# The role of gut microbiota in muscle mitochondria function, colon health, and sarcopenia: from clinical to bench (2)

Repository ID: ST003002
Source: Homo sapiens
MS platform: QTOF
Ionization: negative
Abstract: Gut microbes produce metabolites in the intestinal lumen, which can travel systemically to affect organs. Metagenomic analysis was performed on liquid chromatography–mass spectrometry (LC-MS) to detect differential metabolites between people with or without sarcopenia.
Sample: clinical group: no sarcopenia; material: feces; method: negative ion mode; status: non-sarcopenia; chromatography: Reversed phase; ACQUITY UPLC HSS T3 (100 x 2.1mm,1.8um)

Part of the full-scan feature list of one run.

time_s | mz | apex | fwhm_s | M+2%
45 | 115.004 | 6.9e2 | 2 | -
45 | 203.068 | 5.9e2 | 2 | -
45 | 207.051 | 5.4e2 | 2 | -
45 | 232.093 | 5.4e2 | 2 | -
45 | 290.953 | 5.0e2 | 3 | -
45 | 208.962 | 4.6e2 | 4 | -
45 | 179.960 | 4.1e2 | 3 | -
45 | 239.077 | 4.0e2 | 2 | -
45 | 205.082 | 3.7e2 | 2 | -
45 | 152.986 | 1.2e3 | 2 | -
45 | 185.022 | 1.0e3 | 2 | -
45 | 94.981 | 7.9e2 | 2 | -
45 | 298.114 | 7.6e2 | 2 | -
45 | 955.969 | 6.0e2 | 2 | -
45 | 154.018 | 4.7e2 | 5 | -
45 | 246.110 | 3.7e2 | 2 | -
46 | 228.036 | 1.3e3 | 2 | -
46 | 181.072 | 8.8e2 | 4 | -
46 | 135.030 | 6.2e2 | 2 | -
46 | 168.028 | 5.9e2 | 4 | -
46 | 230.051 | 1.1e3 | 1 | -
46 | 281.978 | 9.1e2 | 5 | -
46 | 343.037 | 9.0e2 | 2 | -
46 | 132.947 | 9.0e2 | 6 | -
46 | 95.014 | 4.2e2 | 3 | -
47 | 241.081 | 5.2e2 | 4 | -
47 | 170.044 | 4.7e2 | 3 | -
47 | 223.020 | 4.2e2 | 2 | -
47 | 314.904 | 3.8e2 | 2 | -
47 | 254.967 | 8.9e2 | 2 | -
47 | 238.992 | 8.8e2 | 2 | -
47 | 218.040 | 7.2e2 | 4 | -
47 | 592.932 | 5.7e2 | 2 | -
47 | 257.056 | 5.5e2 | 2 | -
47 | 320.994 | 4.7e2 | 2 | -
47 | 272.066 | 4.2e2 | 2 | -
47 | 83.014 | 3.8e2 | 6 | -
48 | 284.073 | 8.6e2 | 2 | -
48 | 278.054 | 6.3e2 | 2 | -
48 | 345.251 | 6.1e2 | 2 | -
